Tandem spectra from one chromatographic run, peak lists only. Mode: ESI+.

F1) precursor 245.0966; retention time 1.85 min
245.0993 : 999
228.9186 : 95
134.0100 : 86
227.0384 : 66
141.0996 : 62
184.9665 : 56
198.9536 : 37

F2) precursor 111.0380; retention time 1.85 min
97.0273 : 999
88.0218 : 573
79.0165 : 213
100.1268 : 75

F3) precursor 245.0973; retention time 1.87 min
245.0982 : 999
200.9444 : 233
154.9010 : 189
144.9914 : 144
233.1535 : 115
209.0664 : 102
234.9795 : 84

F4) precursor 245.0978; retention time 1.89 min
245.0981 : 999
180.9754 : 125
185.0399 : 122
198.9524 : 111
169.0154 : 99
223.9564 : 99
137.1005 : 75
202.9778 : 75
227.0308 : 64
226.1545 : 62
137.0637 : 57
139.0740 : 46
229.1821 : 46

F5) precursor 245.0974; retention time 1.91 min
245.0999 : 999
105.0347 : 220
177.0438 : 159

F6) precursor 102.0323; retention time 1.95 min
88.0224 : 999
97.0267 : 839
84.9607 : 701
100.0311 : 85

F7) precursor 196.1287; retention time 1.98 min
176.9781 : 999
158.9675 : 583
133.0875 : 333
152.0989 : 330
178.9761 : 307
135.0811 : 267
177.9735 : 264
178.8176 : 224
169.1340 : 195
151.0961 : 181
171.9623 : 139
179.0251 : 66
173.9184 : 59
178.0714 : 36

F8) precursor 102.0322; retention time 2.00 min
88.0250 : 999
84.9628 : 346
97.0265 : 202

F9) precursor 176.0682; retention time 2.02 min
176.0693 : 999
154.0580 : 89
157.0760 : 79
101.0593 : 64
117.9349 : 64
156.9598 : 56
124.9701 : 52
140.9586 : 49

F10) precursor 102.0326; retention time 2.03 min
97.0274 : 999
84.9579 : 399
90.5254 : 272
99.5314 : 191

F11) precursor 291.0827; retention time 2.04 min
139.0400 : 999
291.0851 : 611
165.0531 : 549
157.0833 : 547
158.0948 : 238
289.1340 : 238
289.1831 : 238
212.1669 : 233
153.0522 : 216
213.1219 : 187
189.0889 : 176
123.0444 : 159
279.1402 : 151
207.0636 : 142
247.1126 : 142
251.9713 : 132
178.0631 : 131
272.9396 : 117

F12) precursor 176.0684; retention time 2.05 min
176.0688 : 999
154.0602 : 225
132.0473 : 130
123.0392 : 100
156.9583 : 98
153.0566 : 96
158.0469 : 94
124.9999 : 93
157.9674 : 84
163.0432 : 80
145.0531 : 79

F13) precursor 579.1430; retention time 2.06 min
247.0582 : 999
579.1404 : 831
427.1055 : 666
275.0483 : 454
428.1053 : 444
271.0573 : 410
305.0443 : 363
507.8540 : 353
316.1048 : 343
139.0423 : 316
452.0612 : 310
495.7331 : 303
291.0804 : 299
539.7697 : 299
80.9562 : 296
292.0865 : 289
410.1176 : 289
409.0925 : 286

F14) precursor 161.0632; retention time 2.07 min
161.0637 : 999
139.0508 : 281
143.9960 : 115
84.9594 : 90
145.0104 : 73
148.0554 : 63
119.0032 : 44
104.0275 : 42
102.9884 : 41
126.0389 : 34
102.9672 : 28
113.9666 : 25

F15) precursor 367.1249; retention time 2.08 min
321.1207 : 999
322.1247 : 252
233.0689 : 124
277.0954 : 123
189.0399 : 77
207.0488 : 69
251.0759 : 61
278.1000 : 54
295.1093 : 37

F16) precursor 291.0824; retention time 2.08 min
291.0839 : 999
139.0411 : 880
123.0427 : 773
147.0428 : 275
289.1250 : 241
179.0700 : 227
207.0651 : 157
124.0448 : 135
161.0649 : 130
140.0462 : 116
157.0815 : 115
271.9116 : 109
269.9177 : 92
230.1484 : 90
165.0571 : 80
208.0681 : 79
252.8770 : 66
272.9230 : 63

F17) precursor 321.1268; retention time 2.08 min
277.0977 : 999
233.0778 : 509
156.1000 : 500
207.0502 : 462
284.8852 : 384
290.8940 : 384
166.0828 : 351
227.0533 : 342
136.0743 : 328
239.1258 : 324
230.9457 : 315
319.1354 : 301
238.0736 : 259
277.0204 : 250
251.0425 : 199
303.8410 : 185
223.8986 : 143
132.1199 : 125

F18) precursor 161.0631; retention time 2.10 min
161.0643 : 999
139.0499 : 144
84.9596 : 44
119.0022 : 40
145.0201 : 40
143.9927 : 33
125.9836 : 28
117.0386 : 26
148.0661 : 26
115.0009 : 25
138.9926 : 24
126.0433 : 24
104.0305 : 20
148.0490 : 16
144.0155 : 16
120.9780 : 14
100.9886 : 14
139.9812 : 8

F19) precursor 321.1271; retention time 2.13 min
321.1295 : 999
291.0394 : 52
319.1425 : 52
123.1088 : 47
211.0588 : 40
227.0348 : 34
127.0418 : 32
139.9971 : 32
266.9467 : 31
277.1571 : 30
120.0569 : 30
277.0885 : 30
253.1355 : 24
136.0699 : 24
231.9327 : 20
243.1323 : 19
225.0816 : 19
282.9008 : 17

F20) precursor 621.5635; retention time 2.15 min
161.0675 : 999
575.7607 : 236
287.9575 : 221
489.2988 : 191
391.9756 : 189
115.0343 : 185
195.0913 : 170
619.1812 : 170
566.7938 : 162
475.9906 : 160
455.9886 : 156
233.0677 : 154
292.9174 : 154
566.4116 : 154
517.8460 : 137
532.9685 : 137
327.9555 : 127
310.9906 : 115

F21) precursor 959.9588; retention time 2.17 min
959.9678 : 999
729.3223 : 174
482.8294 : 146
391.0960 : 144
913.2020 : 133
562.7827 : 131
752.0629 : 123
957.7362 : 121
756.3547 : 120
431.1513 : 113
359.1477 : 110
754.1039 : 110
206.0480 : 106
793.6670 : 106
900.7079 : 106
870.7798 : 88
545.9565 : 85
901.9929 : 83

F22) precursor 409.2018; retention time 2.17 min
409.2023 : 999
347.1646 : 125
388.8947 : 85
315.8439 : 66
241.9373 : 57
331.1049 : 57
227.1001 : 52
300.8522 : 51
391.4503 : 49
365.8918 : 48
195.0888 : 46
189.1496 : 45
388.0252 : 44
129.1029 : 44
379.8766 : 44
321.1817 : 41
261.1214 : 39
106.0480 : 38

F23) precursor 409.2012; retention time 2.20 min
409.2056 : 999
347.1659 : 147
390.3606 : 100
370.8782 : 92
268.9332 : 83
359.8822 : 81
231.1581 : 76
218.8867 : 75
352.8731 : 73
262.0752 : 72
388.8969 : 67
234.9567 : 66
292.9050 : 65
393.8870 : 64
347.2260 : 59
257.0473 : 58
334.8049 : 57
353.1664 : 50

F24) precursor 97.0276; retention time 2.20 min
79.0124 : 999
80.3076 : 195

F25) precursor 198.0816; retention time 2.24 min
198.0821 : 999
145.0518 : 173
137.0687 : 128
152.0617 : 127
178.9962 : 110
176.0669 : 98
161.0592 : 95
139.0397 : 90
154.0538 : 90
176.9791 : 77
193.0034 : 76
174.9855 : 71
100.9921 : 70
141.0552 : 56
167.0667 : 55

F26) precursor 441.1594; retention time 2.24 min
395.1567 : 999
396.1643 : 336
263.0791 : 312
280.0146 : 179
351.1333 : 147
307.1033 : 130
377.9796 : 130
239.0634 : 124
320.0768 : 123
219.0354 : 121
231.0056 : 121
307.1233 : 117
439.2356 : 112
158.1465 : 101
187.1055 : 94
326.1908 : 93
402.8081 : 91
264.9584 : 90

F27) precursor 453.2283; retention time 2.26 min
453.2310 : 999
269.0279 : 44
383.1568 : 42
434.8776 : 41
162.0523 : 37
374.8857 : 37
291.1564 : 36
406.8916 : 36
404.4327 : 34
369.0106 : 24
361.1014 : 21
409.2063 : 21
405.9514 : 11
405.1946 : 10

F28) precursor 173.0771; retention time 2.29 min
173.0771 : 999
137.0594 : 143
132.0990 : 124
149.9421 : 110
156.9599 : 83

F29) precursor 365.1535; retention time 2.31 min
365.1566 : 999
363.1587 : 34
325.1351 : 21
301.1516 : 20
330.8442 : 17
233.0676 : 15
323.1250 : 15
231.0672 : 13
250.0434 : 12
254.1063 : 12
329.0425 : 12
362.8932 : 12
225.0656 : 11
319.1946 : 10
351.1744 : 9

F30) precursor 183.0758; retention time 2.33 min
183.0767 : 999
161.0637 : 338
159.9697 : 38
181.0358 : 32
139.0520 : 32
148.0555 : 31
126.0432 : 19
174.0711 : 19
162.0647 : 18
131.9734 : 17
163.0258 : 16
140.0561 : 13
117.0342 : 11
142.9647 : 11

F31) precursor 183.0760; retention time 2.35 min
183.0778 : 999
159.9671 : 284
161.0652 : 201
115.9690 : 143
133.9809 : 121
119.0004 : 119
131.9778 : 83
159.0342 : 75
166.9809 : 75
166.9550 : 72
162.0060 : 69
117.0328 : 18

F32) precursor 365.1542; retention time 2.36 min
365.1554 : 999
363.1686 : 234
309.8686 : 137
321.1178 : 115
120.0778 : 111
336.9363 : 111
139.0343 : 108
306.1540 : 107
353.8782 : 98
277.0977 : 97
151.0941 : 91
186.1710 : 87
363.2631 : 87
322.1172 : 74
349.0115 : 60
157.9980 : 33
299.8795 : 31
344.9001 : 30

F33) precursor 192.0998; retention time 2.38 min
192.1012 : 999
174.9826 : 191
172.9671 : 180
168.9473 : 156
111.1027 : 130
77.0605 : 103
138.9645 : 82

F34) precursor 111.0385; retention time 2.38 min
98.5114 : 999
90.5259 : 454
99.5274 : 350
96.0097 : 340
97.5311 : 330
99.0088 : 296
111.0408 : 242
99.2009 : 61

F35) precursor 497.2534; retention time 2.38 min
497.2557 : 999
481.8339 : 45
442.1114 : 41
480.0404 : 34
480.8892 : 33
356.8377 : 32
329.1054 : 27
430.0767 : 27
366.1167 : 26
480.8505 : 25
156.8870 : 24
299.9204 : 21
407.8742 : 21
321.9232 : 17
311.0509 : 13

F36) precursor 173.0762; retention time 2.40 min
173.0788 : 999
133.9774 : 111
142.9875 : 103
140.0419 : 83
130.9654 : 60
137.0581 : 55

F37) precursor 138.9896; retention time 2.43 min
138.9921 : 999
102.9690 : 657
120.9813 : 614
84.9615 : 430
119.0035 : 169
103.9723 : 66

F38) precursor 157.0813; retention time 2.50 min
157.0822 : 999
120.9808 : 114
142.9819 : 49
138.9852 : 47
115.9666 : 42
118.0848 : 19

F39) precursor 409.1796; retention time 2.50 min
409.1808 : 999
407.1903 : 309
329.9346 : 218
396.1642 : 214
281.0188 : 165
195.0633 : 163
298.8384 : 163
266.8519 : 150
389.9037 : 142
223.9697 : 138
344.0530 : 128
352.8711 : 124
364.8666 : 120
317.1747 : 119
357.1749 : 111
171.0624 : 107
229.0423 : 105
311.1315 : 101

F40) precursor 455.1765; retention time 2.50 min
409.1754 : 999
277.0945 : 645
453.2396 : 312
409.1303 : 276
284.0753 : 262
220.8583 : 260
429.3502 : 260
435.2296 : 251
432.0156 : 235
99.0562 : 233
365.1646 : 228
452.2125 : 217
247.0480 : 212
157.0771 : 187
382.0797 : 180
341.2245 : 176
373.9966 : 176
424.0609 : 171

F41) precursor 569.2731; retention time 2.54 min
569.2771 : 999
547.5483 : 177
567.2902 : 135
534.9309 : 121
536.9861 : 120
269.0531 : 109
477.0703 : 109
320.9179 : 106
221.9552 : 101
519.0243 : 100
434.9763 : 89
479.0584 : 89
521.8167 : 88
525.8253 : 86
149.0146 : 85
340.9702 : 83
418.1468 : 80
295.0679 : 71

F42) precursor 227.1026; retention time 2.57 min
227.1029 : 999
205.0900 : 199
183.0755 : 109
189.0436 : 71
161.0662 : 62
207.0555 : 50
206.0942 : 31
145.0162 : 16
205.2458 : 16
191.0465 : 16
169.0369 : 15
185.0729 : 14
152.0602 : 14
104.0306 : 14
133.0872 : 13
186.0546 : 13
170.0647 : 13
196.0854 : 12

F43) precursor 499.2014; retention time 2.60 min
453.1993 : 999
454.2081 : 268
251.0789 : 181
233.0644 : 161
455.2089 : 71
409.1728 : 67
277.0975 : 64
279.0983 : 62
303.1099 : 53
365.1429 : 52
451.4908 : 50
321.1237 : 45
228.9042 : 44
278.0996 : 44
454.2673 : 40
455.1347 : 40
227.0997 : 39
499.1959 : 39

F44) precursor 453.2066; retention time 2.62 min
453.2076 : 999
451.2193 : 186
395.8610 : 113
278.9284 : 102
86.0990 : 100
381.8561 : 100
335.9423 : 98
409.1712 : 93
376.9055 : 90
248.9872 : 84
337.2101 : 83
414.8351 : 77
287.0792 : 76
432.8926 : 74
363.0295 : 73
358.2628 : 69
357.0846 : 61
451.0812 : 61

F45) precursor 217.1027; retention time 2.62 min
217.1047 : 999
157.0833 : 107
131.0414 : 37

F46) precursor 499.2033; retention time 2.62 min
453.1987 : 999
454.1968 : 346
167.0327 : 205
409.1809 : 183
321.9981 : 178
343.0977 : 160
372.9413 : 157
315.0459 : 151
489.7375 : 151
290.9053 : 148
452.4089 : 141
200.1777 : 138
250.1183 : 137
352.9553 : 132
354.8291 : 132
434.1128 : 132
129.0510 : 125
417.1798 : 122

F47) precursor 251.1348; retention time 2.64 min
234.9513 : 999
191.1012 : 316
216.9375 : 192
192.1071 : 168
209.1302 : 144
198.9364 : 143
133.9679 : 103
201.0350 : 102
235.1353 : 90
219.0470 : 85
244.9695 : 80
235.2027 : 72
204.9466 : 56
231.9327 : 48

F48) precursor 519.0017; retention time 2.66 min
507.4955 : 999
498.4887 : 523
336.1482 : 393
451.8814 : 380
324.1044 : 350
395.4839 : 340
507.9962 : 340
453.8104 : 316
420.3193 : 310
442.4859 : 306
279.1651 : 293
153.1432 : 290
295.8378 : 286
218.9570 : 280
500.6505 : 276
400.7282 : 273
174.0931 : 256
393.8167 : 233

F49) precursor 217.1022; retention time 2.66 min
217.1031 : 999
157.0886 : 90
169.9916 : 58
161.9966 : 42
188.9666 : 12

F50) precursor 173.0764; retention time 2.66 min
173.0773 : 999
150.0148 : 132
115.0073 : 93
154.0738 : 93
117.0383 : 84
109.1004 : 76
124.0312 : 73
156.9718 : 73
163.9618 : 64
109.9578 : 33

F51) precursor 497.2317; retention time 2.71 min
497.2314 : 999
495.2415 : 147
437.2356 : 37
157.0807 : 36
272.8518 : 35
166.0920 : 32
406.9393 : 29
356.9266 : 29
488.0350 : 29
283.1803 : 28
428.9222 : 24
245.1609 : 23
371.1218 : 20
478.9758 : 19
445.2616 : 19
487.1392 : 19
387.8421 : 18
426.8416 : 18

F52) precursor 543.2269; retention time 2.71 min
497.2242 : 999
498.2328 : 265
233.0656 : 177
321.1176 : 120
189.0391 : 111
277.0903 : 104
424.3578 : 95
507.4994 : 92
244.8634 : 90
411.9707 : 90
499.2347 : 85
510.0082 : 84
507.9826 : 81
232.9210 : 80
511.4363 : 80
229.9171 : 78
321.9318 : 76
426.0518 : 73

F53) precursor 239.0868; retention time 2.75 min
239.0878 : 999
223.1140 : 71
231.1298 : 52
210.0681 : 45
220.0640 : 43
134.9320 : 36
214.9251 : 35
223.1874 : 35
155.1227 : 24
133.0874 : 17

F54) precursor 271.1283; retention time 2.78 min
271.1296 : 999
249.1142 : 212
227.1045 : 86
233.0675 : 59
161.0654 : 54
251.0790 : 46
189.0436 : 29
207.0519 : 26
174.0703 : 24
234.9482 : 16
205.0884 : 16
228.1380 : 15
231.0526 : 14
129.0583 : 13
163.0294 : 13
259.1048 : 12
240.1100 : 12
194.9062 : 11

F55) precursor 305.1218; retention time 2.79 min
282.1161 : 999
277.0907 : 394
251.0805 : 298
303.1127 : 275
233.0685 : 264
172.0761 : 259
259.1088 : 257
225.0646 : 254
184.0497 : 232
227.0597 : 222
206.1055 : 204
285.1483 : 204
252.0787 : 202
261.9223 : 190
165.0238 : 170
145.0290 : 163
171.0304 : 160
237.0188 : 156

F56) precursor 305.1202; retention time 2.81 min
282.1193 : 999
233.0743 : 454
285.2772 : 310
211.0270 : 291
260.9268 : 261
282.8824 : 259
240.1331 : 208
148.0784 : 205
127.0373 : 188
195.1221 : 186
211.0624 : 186
193.0523 : 161
223.1204 : 161
277.0793 : 161
303.2512 : 154
209.0641 : 151
239.8741 : 151
286.1427 : 149

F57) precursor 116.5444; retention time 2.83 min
99.0053 : 999
97.9608 : 361

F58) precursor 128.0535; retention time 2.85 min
96.9101 : 999
100.0063 : 976
116.0427 : 919
97.0358 : 884

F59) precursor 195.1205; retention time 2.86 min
176.9810 : 999
178.9795 : 456
133.0840 : 434
161.0994 : 350
154.9700 : 308
157.9375 : 270
177.9315 : 174
170.9639 : 148
158.1694 : 138

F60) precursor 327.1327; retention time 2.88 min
304.1327 : 999
277.0942 : 204
207.0527 : 178
327.1348 : 151
233.0702 : 143
305.1505 : 125
316.0185 : 115
251.0743 : 113
289.8680 : 109
310.9181 : 98
275.0784 : 90
220.1016 : 89
219.1026 : 83
200.1514 : 78
251.0985 : 78
181.0637 : 73
282.0302 : 69
325.2595 : 69

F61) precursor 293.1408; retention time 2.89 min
293.1433 : 999
271.1312 : 159
233.0727 : 125
174.0671 : 85
260.9199 : 81
183.0830 : 77
263.1429 : 75
145.0454 : 71
257.0873 : 69
163.0263 : 67
220.1052 : 67
251.1126 : 65
245.1439 : 63
278.9256 : 63
283.1881 : 61
259.1093 : 54
232.1262 : 52
271.0759 : 51

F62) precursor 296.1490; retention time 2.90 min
296.1505 : 999
123.1148 : 311
220.9489 : 282
189.0414 : 261
276.8977 : 256
166.0266 : 247
249.1036 : 224
202.0993 : 206
230.1273 : 183
198.8793 : 154
292.7762 : 154
193.1035 : 151
252.0789 : 151
292.9982 : 148
198.0570 : 145
168.0487 : 64
145.0480 : 61
228.2106 : 55

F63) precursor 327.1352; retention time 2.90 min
304.1343 : 999
277.0600 : 693
233.9059 : 678
233.0690 : 613
327.1387 : 537
227.0369 : 517
212.0095 : 487
305.0967 : 437
221.8675 : 407
325.2050 : 397
305.0521 : 356
321.1225 : 341
208.9810 : 331
309.2007 : 331
131.0873 : 311
237.0334 : 311
93.0341 : 301
148.9910 : 291

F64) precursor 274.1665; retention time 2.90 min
133.0776 : 999
181.0063 : 944
266.9975 : 916
191.9651 : 676
239.1448 : 620
161.0126 : 601
228.9098 : 583
219.8895 : 537
255.0095 : 518
274.1636 : 305

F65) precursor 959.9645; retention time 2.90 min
959.9671 : 999
666.2267 : 541
820.1423 : 492
834.6577 : 420
494.2930 : 401
552.8310 : 379
957.9836 : 371
745.1909 : 367
722.0102 : 348
305.0319 : 329
620.8975 : 310
570.6843 : 303
470.7864 : 284
846.7635 : 276
275.0565 : 269
553.8219 : 269
576.7366 : 257
256.0703 : 250

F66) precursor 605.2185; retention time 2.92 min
605.2104 : 999
442.1551 : 289
443.1723 : 282
548.7949 : 217
418.8401 : 207
532.1039 : 205
422.0097 : 183
389.8836 : 177
545.4400 : 177
491.2826 : 174
420.0480 : 168
251.1109 : 166
237.1053 : 161
408.7172 : 159
469.9530 : 155
492.5027 : 153
431.8057 : 144
500.3086 : 134

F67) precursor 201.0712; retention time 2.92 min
201.0725 : 999
178.9753 : 165
194.9846 : 145
159.9698 : 129
105.0039 : 126
162.0083 : 119
196.9906 : 75

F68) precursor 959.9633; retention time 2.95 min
959.9758 : 999
598.2662 : 403
437.0860 : 340
830.1281 : 316
157.0827 : 306
773.2252 : 296
449.1425 : 276
395.8968 : 256
376.2143 : 243
234.0181 : 240
811.7041 : 240
418.1503 : 236
880.6169 : 230
763.6927 : 220
817.0013 : 220
878.4587 : 203
520.7276 : 200
618.6868 : 200

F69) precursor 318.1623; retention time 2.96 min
318.1631 : 999
133.0868 : 71
196.9151 : 43
263.1045 : 42
234.0771 : 41
157.0820 : 41
282.9222 : 35
233.9026 : 31
210.0226 : 28
260.9099 : 27
316.1346 : 27
302.1597 : 25
315.0975 : 24
274.8526 : 20
241.9371 : 17
263.9105 : 14
170.0570 : 13
291.0088 : 12

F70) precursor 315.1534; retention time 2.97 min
315.1563 : 999
293.1404 : 121
232.1307 : 76
271.1241 : 65
233.0677 : 49
177.1113 : 47
307.1754 : 47
166.0922 : 44
188.1096 : 41
144.0748 : 39
260.9062 : 39
281.0876 : 38
161.0676 : 37
173.1327 : 37
205.0866 : 37
277.0959 : 37
262.1306 : 35
152.9819 : 35

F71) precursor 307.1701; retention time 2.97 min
305.1562 : 999
177.1112 : 639
89.0619 : 623
251.9317 : 376
288.9005 : 288
303.1453 : 270
144.0746 : 223
212.0725 : 213
134.0889 : 210
258.0858 : 208
276.1443 : 202
218.1022 : 187
270.9211 : 184
237.0539 : 182
269.9059 : 174
283.1703 : 156
123.0410 : 153
307.1682 : 130

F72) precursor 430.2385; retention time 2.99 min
430.2334 : 999
216.1200 : 635
336.0507 : 394
115.0371 : 388
388.0471 : 319
428.7101 : 313
422.8845 : 283
389.8923 : 274
320.1329 : 259
390.8406 : 205
370.0655 : 193
412.2129 : 190
318.8958 : 184
132.0774 : 178
369.1831 : 178
298.1913 : 160
249.0369 : 156
344.0968 : 135

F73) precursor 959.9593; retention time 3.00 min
959.9612 : 999
699.6744 : 431
513.0540 : 342
602.5932 : 333
459.5248 : 301
816.9996 : 298
850.6131 : 298
768.2339 : 281
794.8528 : 255
260.1345 : 229
695.7708 : 229
583.8734 : 209
902.9975 : 209
320.3536 : 206
498.4846 : 188
233.0876 : 180
943.0898 : 180
956.3329 : 177

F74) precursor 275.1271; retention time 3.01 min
230.0723 : 999
231.0750 : 165
232.0742 : 126
180.0742 : 86
167.0707 : 77
202.0391 : 70
258.9225 : 48
241.9498 : 46
115.0652 : 44
194.0942 : 44
241.0475 : 39
262.0767 : 39
181.1147 : 37
273.0982 : 35
256.9756 : 35
257.9593 : 32

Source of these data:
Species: Homo sapiens
Acquired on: maXis
Preparation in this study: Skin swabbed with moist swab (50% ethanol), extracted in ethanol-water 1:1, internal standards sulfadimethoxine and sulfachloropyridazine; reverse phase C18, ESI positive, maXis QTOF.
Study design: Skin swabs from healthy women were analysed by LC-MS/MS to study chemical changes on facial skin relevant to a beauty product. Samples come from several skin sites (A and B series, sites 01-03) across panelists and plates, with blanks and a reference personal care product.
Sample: method: C18 reverse phase, ESI positive, maXis; material: facial skin swab; extract: ethanol-water 1:1; clinical group: healthy
Title: Shiseido skin samples
Keywords: skin, beauty products
